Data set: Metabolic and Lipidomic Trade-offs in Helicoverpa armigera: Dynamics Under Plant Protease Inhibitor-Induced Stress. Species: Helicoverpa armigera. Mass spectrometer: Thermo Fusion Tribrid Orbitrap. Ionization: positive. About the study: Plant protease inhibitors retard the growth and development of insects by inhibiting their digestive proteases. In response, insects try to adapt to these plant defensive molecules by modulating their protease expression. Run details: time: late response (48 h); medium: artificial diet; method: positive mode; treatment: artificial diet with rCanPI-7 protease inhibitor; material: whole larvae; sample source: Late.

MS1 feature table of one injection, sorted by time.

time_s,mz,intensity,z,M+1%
835,883.741,6.2e5,-,-
835,908.738,4.9e5,1,28
835,907.738,3.6e5,-,-
835,722.666,2.9e5,1,56
835,843.706,2.4e5,-,-
835,777.679,1.3e5,-,-
835,827.674,7.7e4,-,-
835,316.212,6.4e4,-,-
837,738.662,7.4e5,1,57
837,928.797,5.0e5,1,80
837,813.716,2.0e5,-,-
837,489.315,1.5e5,-,-
837,800.714,1.0e5,-,-
837,799.670,5.8e4,-,-
838,789.685,8.9e5,-,-
838,814.634,4.7e5,-,-
838,834.720,4.1e5,-,-
838,786.697,2.5e5,-,-
838,812.714,2.4e5,-,-
838,831.697,2.2e5,-,-
838,981.282,1.9e5,1,94
838,890.696,1.8e5,-,-
838,920.311,1.6e5,-,-
840,890.741,9.0e5,-,-
840,821.663,6.5e5,1,58
840,828.709,3.5e5,1,84
840,229.448,1.6e5,-,-
840,864.646,1.0e5,-,-
842,870.725,1.1e6,-,-
842,937.728,7.6e5,1,57
842,890.833,7.5e5,1,58
842,916.851,6.3e5,-,-
842,963.723,4.3e5,1,76
842,899.771,3.3e5,-,-
842,916.866,2.9e5,-,-
842,229.197,2.7e5,-,-
842,989.739,2.6e5,1,71
842,1054.877,2.1e5,1,65
842,222.945,2.0e5,-,-
842,953.697,1.8e5,-,-
842,891.717,1.7e5,-,-
842,885.696,1.5e5,1,71
842,614.484,9.7e4,-,-
842,229.452,8.9e4,-,-
842,281.248,6.2e4,-,-
844,911.711,9.9e5,1,56
844,854.724,7.7e5,1,45
844,873.755,5.7e5,-,-
844,222.694,3.5e5,-,-
844,617.515,3.5e5,1,31
844,957.825,2.4e5,1,55
844,1028.862,2.4e5,1,57
844,222.697,2.0e5,-,-
844,947.767,1.9e5,1,73
844,229.201,1.8e5,-,-
844,970.844,1.7e5,-,-
844,591.499,1.6e5,-,-
844,222.948,1.3e5,-,-
844,1056.918,1.2e5,-,-
844,727.665,1.2e5,-,-
844,795.648,1.2e5,-,-
844,980.714,9.9e4,-,-
844,866.694,9.7e4,-,-
844,1125.716,9.3e4,-,-
844,840.649,8.4e4,-,-
846,852.768,5.2e5,1,52
846,533.341,1.5e5,-,-
846,490.426,9.6e4,-,-
847,873.695,1.2e6,1,54
847,752.677,5.7e5,1,42
847,967.699,1.4e5,-,-
847,555.354,1.4e5,-,-
847,1099.699,1.1e5,-,-
847,724.717,8.6e4,-,-
849,847.680,6.4e5,1,55
849,845.732,4.3e5,-,-
849,959.846,1.4e5,-,-
849,680.692,1.3e5,-,-
851,672.597,1.1e6,1,41
851,884.736,1.1e6,1,55
851,910.751,6.4e5,1,50
851,835.680,4.4e5,1,76
851,809.666,1.8e5,-,-
851,935.770,1.7e5,-,-
851,465.143,8.5e4,-,-
851,269.211,5.7e4,-,-
853,930.813,1.1e6,1,61
853,872.740,8.1e5,-,-
853,666.640,5.0e5,1,43
853,887.712,4.5e5,-,-
853,909.753,4.2e5,-,-
853,949.786,2.4e5,-,-
853,973.864,8.7e4,-,-
853,293.248,5.0e4,-,-
855,740.677,9.5e5,1,61
855,797.664,9.3e5,1,55
855,913.724,3.9e5,-,-
855,939.742,2.7e5,-,-
855,965.739,2.2e5,-,-
855,984.859,1.5e5,-,-
